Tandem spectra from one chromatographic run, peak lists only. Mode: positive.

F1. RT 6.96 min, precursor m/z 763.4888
strong (>30%): 393.2379
medium (5-30%): 394.2415 184.0726
weak (<5%): 395.2412 392.1641

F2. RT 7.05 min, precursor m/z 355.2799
strong (>30%): 177.1266 355.2781 281.1531
medium (5-30%): 137.0580 239.1376 137.0953 191.1090 178.1293 282.1556 121.0609

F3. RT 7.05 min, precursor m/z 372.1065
strong (>30%): 175.1107
medium (5-30%): 338.2180 219.1752 149.0948 337.2133 176.1135 147.1163 193.1207
weak (<5%): 339.2237 152.0174

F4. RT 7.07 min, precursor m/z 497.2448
strong (>30%): 346.2359
medium (5-30%): 184.0733 347.2409 300.2303 348.0968 497.2445
weak (<5%): 275.1476 247.1709 348.2433 104.1046

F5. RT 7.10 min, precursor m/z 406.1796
strong (>30%): 281.1510 377.2044 299.1667 149.0220 253.1372 239.1445 247.1660
medium (5-30%): 184.0736 282.1545 255.1328

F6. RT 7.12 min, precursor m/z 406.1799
strong (>30%): 149.0227 253.1316
medium (5-30%): 184.0713 255.1316 183.0520 281.1473 299.1682 254.1405 247.1754 297.1801

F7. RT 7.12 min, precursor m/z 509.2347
strong (>30%): 269.1495 213.0881
medium (5-30%): 214.0901 270.1550 453.2154 184.0699 362.1154
weak (<5%): 454.2052 404.1743 356.1281

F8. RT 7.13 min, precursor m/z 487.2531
strong (>30%): 247.1683 375.1713 319.1071 263.0476 337.2152 191.1031
medium (5-30%): 485.1111 376.1746 184.0720 320.1161

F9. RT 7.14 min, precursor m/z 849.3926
strong (>30%): 436.1897 404.1634
medium (5-30%): 437.1932 405.1667 438.1902 406.1638
weak (<5%): 437.2652 184.0718 285.1810 439.1929

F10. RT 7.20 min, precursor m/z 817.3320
strong (>30%): 420.1582
medium (5-30%): 421.1617 269.1499 422.1594 434.1734 184.0721
weak (<5%): 438.1700 404.1639 270.1538 406.1789

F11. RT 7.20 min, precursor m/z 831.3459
strong (>30%): 434.1740 404.1636
medium (5-30%): 420.1578 435.1772 405.1674 436.1795 184.0725 421.1616
weak (<5%): 269.1499 406.1644

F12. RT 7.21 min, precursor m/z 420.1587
strong (>30%): 269.1497
medium (5-30%): 420.1602 270.1539
weak (<5%): 184.0719 199.9682 271.1517 149.0243 191.1071 201.9599 247.1676

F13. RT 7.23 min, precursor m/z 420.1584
strong (>30%): 269.1507
medium (5-30%): 420.1600 270.1550 184.0717 199.9664
weak (<5%): 121.0669 359.1621 271.1561 287.1687 219.1712

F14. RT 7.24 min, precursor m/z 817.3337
strong (>30%): 184.0721 420.1599
medium (5-30%): 404.1642 434.1729 421.1648 269.1498 436.1891 185.0751
weak (<5%): 405.1661 406.1808

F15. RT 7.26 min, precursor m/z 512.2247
strong (>30%): 360.2511 512.2210
medium (5-30%): 361.2541 283.1690 361.2172 314.2505 362.2180 289.1679 284.1710
weak (<5%): 362.2534

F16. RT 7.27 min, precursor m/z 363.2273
strong (>30%): 363.2322
medium (5-30%): 337.2098 167.9984 184.0754 229.1826 177.1312 338.2068 361.1198 179.1372 321.0899

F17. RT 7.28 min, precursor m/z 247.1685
strong (>30%): 177.0900 176.0835 247.1689 153.0903 135.0780
medium (5-30%): 121.0634 178.0933 148.0875 149.0940 133.0641

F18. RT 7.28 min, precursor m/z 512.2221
strong (>30%): 360.2512 512.2199
medium (5-30%): 361.2538 283.1645 361.2151 314.2439 289.1635
weak (<5%): 362.2569 362.2185 346.2270

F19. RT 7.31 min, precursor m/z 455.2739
strong (>30%): 455.2732
medium (5-30%): 395.2145 339.1611 235.0909 396.2214
weak (<5%): 184.0691 219.0945 278.1514 340.1920 321.1487

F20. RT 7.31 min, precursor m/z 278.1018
strong (>30%): 167.9931 149.0220
medium (5-30%): 168.9950 222.0386 167.9643 166.9805 169.9786 150.0219 179.0032 191.0892

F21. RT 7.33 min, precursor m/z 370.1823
strong (>30%): 352.1707 281.0856
medium (5-30%): 353.1733 219.1740 256.0766 282.0898 354.1711
weak (<5%): 280.0771 368.2002 266.0626

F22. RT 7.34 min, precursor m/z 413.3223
strong (>30%): 283.1676
medium (5-30%): 413.3204 339.2294 175.1087
weak (<5%): 147.1148 121.0994 161.0960 184.0753 231.1727 177.1264

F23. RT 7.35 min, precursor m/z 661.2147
strong (>30%): 184.0731 661.2208 510.2078
medium (5-30%): 511.2034 283.1709 337.2093 283.1564 507.3192 507.3014 508.3320

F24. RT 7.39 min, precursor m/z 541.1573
strong (>30%): 390.1472 541.1586
medium (5-30%): 391.1496 184.0685 392.1479
weak (<5%): 365.0686 238.0959 334.0892 539.3821 392.0966

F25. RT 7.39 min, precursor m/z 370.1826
strong (>30%): 219.1731
medium (5-30%): 147.0774 163.1116 220.1779 316.0818 164.0167 352.1702 260.0168
weak (<5%): 149.0950 219.1144

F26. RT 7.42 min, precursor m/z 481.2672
strong (>30%): 481.2666 479.3119
medium (5-30%): 423.2466 355.1115 445.2983 184.0652
weak (<5%): 318.2030 231.1775 269.1525 404.1636

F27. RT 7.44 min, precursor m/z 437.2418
strong (>30%): 437.2422
medium (5-30%): 352.1678 377.2043
weak (<5%): 401.2677 311.0987 283.1651 284.1734 404.1628 184.0722 405.1660

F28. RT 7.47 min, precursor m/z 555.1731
strong (>30%): 404.1629 555.1721
medium (5-30%): 405.1668 406.1627
weak (<5%): 365.0655

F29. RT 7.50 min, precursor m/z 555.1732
strong (>30%): 404.1629 555.1726
medium (5-30%): 405.1660 406.1642
weak (<5%): 365.0663

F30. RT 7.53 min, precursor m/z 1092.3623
strong (>30%): 555.1733 556.1765 557.1730
medium (5-30%): 558.1743 404.1639
weak (<5%): 405.1674 559.1752 406.1657

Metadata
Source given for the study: animalia
MS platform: maXis
Preparation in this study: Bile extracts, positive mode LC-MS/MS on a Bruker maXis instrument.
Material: bile
Method: positive mode LC-MS/MS, maXis
Project: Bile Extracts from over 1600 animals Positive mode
